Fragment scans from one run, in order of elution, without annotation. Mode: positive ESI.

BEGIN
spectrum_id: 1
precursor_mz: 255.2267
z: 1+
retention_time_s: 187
     Mass Abund [%]
===================
  85.0285       100
  85.0648         3
 153.1585         3
 187.0966        20
 255.2267        61
END

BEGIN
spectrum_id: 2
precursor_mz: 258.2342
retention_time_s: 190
     Mass Abund [%]
===================
  85.0286        54
  85.0649         2
  86.0319        40
  86.0682         2
  87.0326        42
  87.0693         1
  88.0360        23
 124.0756         1
 153.1584         1
 154.1621         1
 155.1631         1
 156.1662         1
 177.0912         1
 184.1330         1
 189.1018         8
 190.1046        22
 195.1014         1
 205.0855         1
 223.0965         2
 223.1331         1
 240.0868         1
 240.1220         1
 241.1071         2
 258.2350       100
END

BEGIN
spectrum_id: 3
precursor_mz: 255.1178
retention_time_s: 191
     Mass Abund [%]
===================
  85.0285       100
  85.0648         2
 153.1584         3
 187.0965        19
END

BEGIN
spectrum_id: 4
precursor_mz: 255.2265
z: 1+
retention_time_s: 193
     Mass Abund [%]
===================
  85.0286       100
  85.0648         3
 153.1585         3
 187.0966        19
 255.2267        61
END

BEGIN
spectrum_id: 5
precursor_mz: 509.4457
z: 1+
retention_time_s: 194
     Mass Abund [%]
===================
  85.0286        32
  85.0648         1
 153.1585         2
 187.0966        12
 255.2267       100
END

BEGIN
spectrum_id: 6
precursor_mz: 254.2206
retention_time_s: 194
     Mass Abund [%]
===================
  85.0286       100
  85.0648         3
 152.1523         3
 187.0966        19
 254.2204        61
END

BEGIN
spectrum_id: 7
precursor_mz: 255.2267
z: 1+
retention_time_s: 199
     Mass Abund [%]
===================
  85.0286       100
  85.0648         3
 153.1585         3
 187.0966        19
 255.2267        65
END

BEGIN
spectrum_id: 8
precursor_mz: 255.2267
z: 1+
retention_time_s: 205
     Mass Abund [%]
===================
  85.0286       100
  85.0648         3
 153.1585         3
 187.0966        19
 255.2267        65
END

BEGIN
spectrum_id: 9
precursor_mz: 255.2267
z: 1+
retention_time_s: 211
     Mass Abund [%]
===================
  85.0286       100
  85.0649         3
 153.1585         3
 187.0966        20
 238.1074         1
 255.2267        66
END

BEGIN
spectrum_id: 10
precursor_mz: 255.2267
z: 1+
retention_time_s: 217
     Mass Abund [%]
===================
  85.0285       100
  85.0648         3
 135.0805         1
 149.0963         1
 153.1585         3
 177.0907         1
 187.0966        20
 191.1065         1
 196.0970         1
 219.1015         1
 238.1071         2
 255.2267        63
END

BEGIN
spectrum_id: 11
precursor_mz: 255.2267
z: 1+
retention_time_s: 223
     Mass Abund [%]
===================
  85.0286       100
  85.0648         3
  93.0698         1
  97.0649         1
 105.0700         1
 107.0856         1
 109.0649         1
 119.0856         1
 121.1011         1
 123.0805         1
 125.0597         1
 131.0857         1
 135.0805         1
 149.0963         2
 153.1584         3
 163.0753         1
 177.0908         2
 187.0966        19
 191.1065         2
 210.1127         1
 219.1020         2
 237.1095         2
 238.1069         2
 255.2267        64
END

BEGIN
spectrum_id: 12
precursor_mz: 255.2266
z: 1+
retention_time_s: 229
     Mass Abund [%]
===================
  83.0494         1
  85.0286       100
  85.0649         3
  93.0700         2
  95.0492         2
  97.0648         1
 105.0700         2
 107.0857         2
 109.0648         2
 119.0858         2
 121.0648         2
 121.1012         2
 123.0805         2
 125.0599         1
 131.0856         1
 133.1012         1
 135.0806         2
 137.0962         1
 139.0754         3
 145.1013         2
 149.0963         2
 153.1586         3
 163.0754         2
 173.0962         2
 177.0550         1
 177.0910         3
 179.1064         1
 187.0966        19
 191.1066         3
 195.0994         2
 209.1150         2
 210.1125         2
 219.1015         3
 237.1105         3
 238.1074         3
 255.2268        62
END

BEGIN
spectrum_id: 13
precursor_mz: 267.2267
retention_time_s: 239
     Mass Abund [%]
===================
  83.0493         2
  99.0441       100
 161.0961         1
 199.0966        17
 222.1127         1
 250.1076         1
 267.2269        22
END

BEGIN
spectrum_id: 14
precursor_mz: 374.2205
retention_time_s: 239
     Mass Abund [%]
===================
  77.0056        20
  95.0160        73
 145.0680       100
 147.0473        45
 161.0960         9
 189.0938        38
 191.0719        13
 191.1068         9
 203.1064        11
 205.0859        10
 215.1070        10
 219.1016        13
 229.0868         9
 231.1019         9
 233.0820        11
 233.1189        22
 247.0970        15
 251.0914        10
 257.1174         9
 261.1127        12
 265.1077        13
 275.0923        15
 275.1281        21
 279.0872        12
 279.1234        11
 293.1027        28
 293.1389        20
 303.1234        19
 311.1132        26
 321.0971        23
 321.1339        37
 321.1732        26
 339.1080        40
 339.1447        36
 357.1182        19
 357.1549        13
END

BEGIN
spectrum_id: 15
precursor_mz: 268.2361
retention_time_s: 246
     Mass Abund [%]
===================
  99.0441       100
 117.0546        17
 166.1679         1
 201.1121         9
 268.2358        33
END

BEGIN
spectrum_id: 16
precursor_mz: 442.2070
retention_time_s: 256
     Mass Abund [%]
===================
 227.1075        15
 241.1231        15
 255.1020        18
 269.1182        19
 271.1340        16
 273.1135        16
 283.0981        16
 283.1341        14
 287.1287        18
 297.1133        23
 297.1501        16
 299.1292        14
 301.1087        26
 315.1239        36
 315.1605        15
 317.1398        14
 319.1190        15
 325.1447        18
 329.1031        21
 329.1401        16
 333.1347        24
 343.1186        38
 343.1556        32
 347.1139        24
 361.1293        59
 361.1668        25
 365.1216        16
 371.1130        21
 371.1514        27
 375.1050        14
 379.1387        38
 389.1237        63
 389.1627        45
 407.1352       100
 407.1764        34
 425.1411        49
END

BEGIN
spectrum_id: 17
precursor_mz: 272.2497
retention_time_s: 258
     Mass Abund [%]
===================
  83.0491         1
  99.0441        85
 100.0474        79
 101.0483        74
 102.0516        46
 107.0856         1
 135.0803         1
 149.0960         1
 163.1119         1
 168.1779         1
 170.1822         1
 173.0963         1
 177.0912         2
 191.1066         3
 195.1014         1
 203.1173         7
 204.1203        20
 209.0823         1
 209.1170         2
 219.1017         3
 222.1131         1
 237.0759         2
 237.1122         5
 240.1231         2
 254.1373         1
 255.0866         1
 255.1229         5
 272.2505       100
END

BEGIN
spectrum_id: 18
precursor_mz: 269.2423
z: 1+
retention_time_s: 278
     Mass Abund [%]
===================
  99.0441       100
 167.1741         1
 201.1121        10
 251.1275         1
 269.2422        35
END

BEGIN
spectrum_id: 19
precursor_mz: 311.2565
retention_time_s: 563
     Mass Abund [%]
===================
 111.0440         1
 153.0547         2
 181.0496         1
 181.1225         1
 191.1067         1
 209.1173        21
 237.1122        16
 255.1228         3
 293.1750         1
 311.2563       100
END

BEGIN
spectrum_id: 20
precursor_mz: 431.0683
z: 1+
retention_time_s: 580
     Mass Abund [%]
===================
  75.0264         2
  81.0702         1
  91.0575        86
  93.0368         3
  93.0699         1
  95.0856         1
 105.0699         1
 107.0856         2
 109.0645         1
 114.0735         3
 119.0857         1
 121.1014         1
 123.0805         1
 133.1012         1
 159.1172         1
 167.0556         1
 225.0434         3
 326.9653         4
 344.9769       100
 359.0281         2
 362.9874         1
 367.9936         2
 399.0068         2
 415.0372        28
END

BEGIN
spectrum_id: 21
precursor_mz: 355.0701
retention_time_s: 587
     Mass Abund [%]
===================
  81.0700         4
  91.0575       100
  93.0367         4
  95.0857         3
 107.0856         3
 109.1013         3
 114.0735         3
 121.1011         3
 266.9991         3
 268.9788        22
 285.0100        77
 303.0206        20
 355.0706        62
END

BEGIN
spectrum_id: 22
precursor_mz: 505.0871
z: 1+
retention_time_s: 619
     Mass Abund [%]
===================
  81.0702         2
  91.0576        40
  93.0369         1
  93.0700         2
  95.0498         1
  95.0858         2
  97.0650         1
 105.0699         1
 107.0858         2
 109.0649         2
 109.1016         2
 111.0806         1
 114.0736         1
 119.0858         2
 121.1014         2
 123.0804         2
 123.1168         1
 133.1012         2
 135.0807         1
 137.0967         1
 145.1014         1
 147.1171         1
 149.0451        15
 149.0964         1
 157.1013         1
 159.1176         1
 167.0558        26
 171.1171         1
 281.0514         3
 283.0305         3
 299.0622        22
 344.9777         2
 400.9851        13
 402.9648        13
 418.9960       100
 489.0560         5
END

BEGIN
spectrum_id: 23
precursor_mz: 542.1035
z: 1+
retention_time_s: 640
     Mass Abund [%]
===================
  81.0701         1
  85.1014         2
  89.0599         6
  91.0575        37
  93.0370         1
  95.0857         2
  97.0651         1
 107.0857         2
 109.1012         2
 119.0856         1
 121.1016         1
 123.0807         2
 133.0860         4
 133.1010         1
 135.0808         1
 149.0451         9
 167.0557        19
 223.0639         6
 225.0432         8
 227.0226         2
 268.9787         1
 283.0307         3
 283.2091         2
 284.2130         2
 285.0103         5
 299.0635         1
 303.0203         1
 344.9767         9
 359.0291         9
 400.9843        15
 402.9647         4
 415.0373        16
 418.9959       100
 433.0494         1
 489.0562        66
 507.0670         6
END

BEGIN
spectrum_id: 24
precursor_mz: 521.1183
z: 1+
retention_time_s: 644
     Mass Abund [%]
===================
  91.0576         3
 149.0451         2
 167.0556         3
 207.0314         2
 223.0639        79
 225.0431        77
 227.0223        16
 229.0017         2
 266.9995         1
 281.0512        13
 283.0307         6
 297.0826         2
 299.0620       100
 344.9767         1
 415.0376         1
END

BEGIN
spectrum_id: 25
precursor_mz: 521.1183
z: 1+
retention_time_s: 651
     Mass Abund [%]
===================
  81.0703         3
  83.0854         2
  91.0577         7
  93.0695         2
  95.0488         2
  95.0856         4
 107.0487         2
 107.0855         3
 109.1013         4
 119.0856         3
 121.1012         3
 123.0807         3
 123.1169         2
 137.0961         2
 147.1166         2
 149.0450         4
 155.0702         2
 163.1120         4
 167.0559         6
 207.0318         2
 219.1747         3
 223.0640        93
 225.0432        84
 227.0224        15
 229.0013         2
 273.2580         2
 281.0512        13
 283.0307         6
 291.2686         4
 297.0826         2
 299.0621       100
 308.2955        10
 344.9776         2
 400.9847         3
 418.9953        16
 489.0565         6
END

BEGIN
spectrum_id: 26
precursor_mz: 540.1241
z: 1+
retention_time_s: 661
     Mass Abund [%]
===================
  75.0264         1
  89.0597         2
  91.0574        51
  93.0369         2
 114.0734         2
 133.0862         1
 149.0450        11
 167.0556        20
 223.0638        20
 225.0432        35
 227.0224         9
 229.0014         2
 266.9987         1
 268.9784         3
 281.0510        12
 283.0307        13
 285.0101        10
 299.0620       100
 303.0206         2
 324.9865         2
 326.9647         2
 341.0181         2
 342.9977         3
 344.9769        37
 357.0508         3
 359.0289        27
 400.9845        13
 402.9646         6
 415.0371        45
 418.9956        97
 419.9960         1
 431.0686         3
 433.0470         3
 489.0559        26
 505.0873         6
 507.0667         2
END

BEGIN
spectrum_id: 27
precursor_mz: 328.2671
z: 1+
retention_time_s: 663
     Mass Abund [%]
===================
  79.0545        12
  81.0701        91
  83.0857        55
  91.0544        12
  93.0700        23
  95.0857        97
  97.0650        14
  97.1013        41
 100.0759        17
 105.0700        16
 107.0857        23
 109.1013        72
 111.0806        11
 111.1171        11
 114.0915        17
 119.0856        21
 121.1013        34
 123.1170        37
 128.1071        11
 133.1013        35
 135.1169        26
 137.1326        18
 147.1170        28
 149.1328        19
 161.1328        26
 163.1482        21
 165.1639        17
 175.1485        20
 179.1796        19
 189.1643        11
 245.2267        81
 263.2373       100
 280.2639        81
 287.2406        39
 311.2406        27
 328.2633        81
END

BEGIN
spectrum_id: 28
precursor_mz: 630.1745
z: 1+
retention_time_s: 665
     Mass Abund [%]
===================
  91.0575        42
  93.0369         1
 114.0735         1
 149.0451         4
 167.0557         7
 223.0640        41
 225.0433        38
 227.0228         8
 266.9981         2
 268.9788         7
 281.0511        11
 283.0308         6
 285.0101        36
 297.0830        13
 299.0622       100
 303.0207         6
 324.9870         1
 341.0161         2
 342.9978         2
 355.0705        99
 359.0289        18
 371.1022         6
 373.0813        15
 418.9937         2
 429.0891         9
 475.0027         2
 563.0740         3
END

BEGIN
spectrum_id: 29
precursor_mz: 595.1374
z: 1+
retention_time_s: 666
     Mass Abund [%]
===================
  91.0575        14
 223.0638        16
 225.0432        19
 227.0221         3
 266.9996         2
 268.9791         3
 281.0515        12
 283.0308         9
 285.0099        13
 297.0831         7
 299.0620       100
 303.0205         3
 355.0703        32
 373.0816         5
END

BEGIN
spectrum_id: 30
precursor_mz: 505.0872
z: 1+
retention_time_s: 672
     Mass Abund [%]
===================
  81.0700         2
  91.0575        31
  93.0367         1
  95.0857         1
 107.0856         1
 109.1014         1
 114.0732         2
 115.0760         1
 119.0857         2
 123.0800         1
 149.0450        12
 149.0596         3
 150.0632         2
 167.0557        21
 225.0429         1
 281.0513         3
 283.0305         2
 299.0620        21
 344.9760         3
 400.9843        12
 402.9647        11
 418.9958       100
 489.0559         6
END

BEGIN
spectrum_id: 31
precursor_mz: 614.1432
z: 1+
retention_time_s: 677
     Mass Abund [%]
===================
  75.0263         2
  91.0575        60
  93.0367         2
 114.0736         2
 149.0450        15
 167.0556        27
 223.0639        30
 225.0432        28
 227.0225         6
 239.0954         3
 266.9987         2
 268.9787         4
 281.0513        12
 283.0307        14
 285.0100        22
 297.0828         6
 299.0620       100
 303.0208         4
 324.9866         2
 326.9631         2
 341.0181         4
 342.9975         4
 344.9769        27
 355.0703        35
 357.0494         3
 359.0289        42
 373.0814         5
 400.9846         4
 415.0372        33
 418.9956        26
 431.0665         2
 433.0475         2
 475.0038        14
 489.0558         6
 493.0143         5
 563.0746         6
END

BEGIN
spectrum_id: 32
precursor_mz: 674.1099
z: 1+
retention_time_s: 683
     Mass Abund [%]
===================
  75.0264         2
  89.0599        12
  91.0575        73
  93.0367         4
 133.0862         5
 149.0452        43
 167.0557        97
 221.0847         6
 223.0641        23
 224.0648         3
 225.0433        30
 227.0223         7
 239.0958        13
 281.0522         4
 283.0307         2
 299.0622        28
 300.0610         3
 344.9763        17
 359.0297        18
 360.0283         3
 400.9866         6
 402.9614         4
 415.0375        24
 416.0393         3
 418.9955        40
 460.9523        22
 475.0044         7
 478.9636        14
 493.0162         3
 518.9375         4
 534.9704       100
 535.9702         3
 549.0219         8
 552.9811        37
 623.0426        26
 639.0765         4
END

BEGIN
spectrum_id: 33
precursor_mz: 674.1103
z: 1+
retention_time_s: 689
     Mass Abund [%]
===================
  91.0575        65
  93.0366         4
 114.0738         3
 149.0452        49
 167.0557        99
 221.0855         5
 223.0639        12
 225.0432        19
 227.0230         3
 239.0950        18
 281.0511         2
 283.0311         3
 285.0102         3
 299.0624        27
 308.9135         2
 344.9775        16
 359.0293        15
 400.9845         6
 402.9640         3
 415.0375        21
 418.9956        49
 433.0483         3
 460.9527        27
 475.0047         6
 478.9615        13
 493.0146         6
 518.9439         5
 534.9704       100
 535.9739         2
 536.9537         2
 549.0270         8
 552.9042         3
 552.9820        36
 623.0410        22
 639.0639         2
 641.0490         2
END

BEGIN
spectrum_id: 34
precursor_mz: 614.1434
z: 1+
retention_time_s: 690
     Mass Abund [%]
===================
  75.0264         1
  91.0575        61
  93.0368         2
 114.0736         3
 149.0450        30
 167.0556        49
 221.0847         3
 223.0639         5
 225.0432         9
 227.0223         2
 239.0952         7
 266.9993         1
 268.9786         2
 281.0513        13
 283.0309         6
 285.0101        10
 299.0621       100
 303.0216         2
 324.9868         2
 341.0179         2
 342.9981         2
 344.9771         8
 355.0703        24
 359.0289        24
 373.0816         3
 400.9846         4
 402.9633         1
 415.0372         8
 418.9957        26
 458.9722         2
 475.0039        28
 489.0562         2
 493.0145        10
 563.0747        13
 579.1065         2
END

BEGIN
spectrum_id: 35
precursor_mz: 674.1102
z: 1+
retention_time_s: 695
     Mass Abund [%]
===================
  91.0575        71
 114.0734         3
 149.0450        42
 167.0556        89
 221.0846         3
 223.0635         8
 225.0434        14
 227.0225         3
 239.0953        14
 268.9786         2
 283.0306         6
 285.0101         9
 299.0622        22
 324.9874         3
 341.0172         3
 342.9971         5
 344.9771        19
 355.0699         3
 357.0495         2
 359.0289        37
 400.9814         5
 415.0370        25
 418.9955        44
 433.0470         3
 460.9520        22
 475.0014         6
 478.9623        13
 493.0158         3
 518.9404         4
 534.9705       100
 536.9506         2
 549.0226         7
 552.9811        35
 623.0416        25
 639.0701         2
 641.0516         2
END

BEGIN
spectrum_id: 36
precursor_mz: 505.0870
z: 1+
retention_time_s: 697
     Mass Abund [%]
===================
  84.9449         1
  85.0763         2
  91.0575        37
  93.0370         2
 109.1011         2
 114.0739         2
 144.1055         1
 149.0452        14
 167.0555        24
 179.1059         2
 281.0508         4
 283.0307         5
 299.0621        32
 344.9771         5
 400.9845        16
 402.9641        16
 418.9958       100
 489.0563         6
END

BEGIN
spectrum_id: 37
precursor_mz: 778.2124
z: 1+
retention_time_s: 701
     Mass Abund [%]
===================
  75.0264         2
  91.0575        47
  93.0368         2
 114.0734         2
 149.0450        10
 167.0557        14
 223.0640        68
 225.0433        39
 227.0223        10
 229.0027         2
 239.0954         1
 266.9995         3
 268.9788         9
 281.0510        11
 283.0303         5
 285.0100        40
 297.0832         8
 299.0621        85
 303.0209         8
 324.9884         2
 341.0180         5
 342.9984         5
 344.9778         3
 355.0705       100
 356.0696         1
 359.0288        45
 360.0305         1
 371.1022        22
 373.0818        13
 415.0399         4
 418.9952         3
 429.0893        31
 445.1221         3
 447.0977         2
 489.0497         2
 503.1104         1
END

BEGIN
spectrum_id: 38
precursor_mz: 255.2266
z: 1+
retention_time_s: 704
     Mass Abund [%]
===================
  77.0058         2
  81.0703         2
  85.0286       100
  85.0649         3
  95.0856         3
 107.0855         1
 109.1015         4
 121.1015         1
 123.1170         2
 135.1169         2
 143.0852         1
 149.1329         2
 153.1587         3
 173.0820         1
 187.0967        22
 199.1484         3
 205.1951         2
 214.1089         1
 255.2266        69
END

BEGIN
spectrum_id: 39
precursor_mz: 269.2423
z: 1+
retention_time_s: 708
     Mass Abund [%]
===================
  77.0058         1
  81.0701         2
  83.0859         2
  93.0699         1
  95.0858         3
  97.1011         1
  99.0442       100
 107.0858         1
 109.1012         3
 121.1013         2
 123.1167         2
 135.1166         2
 149.1321         2
 163.1476         1
 201.1127         9
 219.2094         3
 269.2401        31
END

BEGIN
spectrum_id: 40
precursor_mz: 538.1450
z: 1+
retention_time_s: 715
     Mass Abund [%]
===================
  91.0575         6
 149.0450         5
 167.0557         9
 207.0311         1
 223.0639        79
 225.0432        48
 227.0226         9
 239.0951         3
 281.0512        12
 282.2773         1
 283.0305         5
 283.2838         1
 297.0829         5
 299.0621       100
 344.9768         4
 359.0290         3
 415.0364         3
 418.9956         6
 503.1082         4
END

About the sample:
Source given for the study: environmental samples
MS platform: Q Exactive
Study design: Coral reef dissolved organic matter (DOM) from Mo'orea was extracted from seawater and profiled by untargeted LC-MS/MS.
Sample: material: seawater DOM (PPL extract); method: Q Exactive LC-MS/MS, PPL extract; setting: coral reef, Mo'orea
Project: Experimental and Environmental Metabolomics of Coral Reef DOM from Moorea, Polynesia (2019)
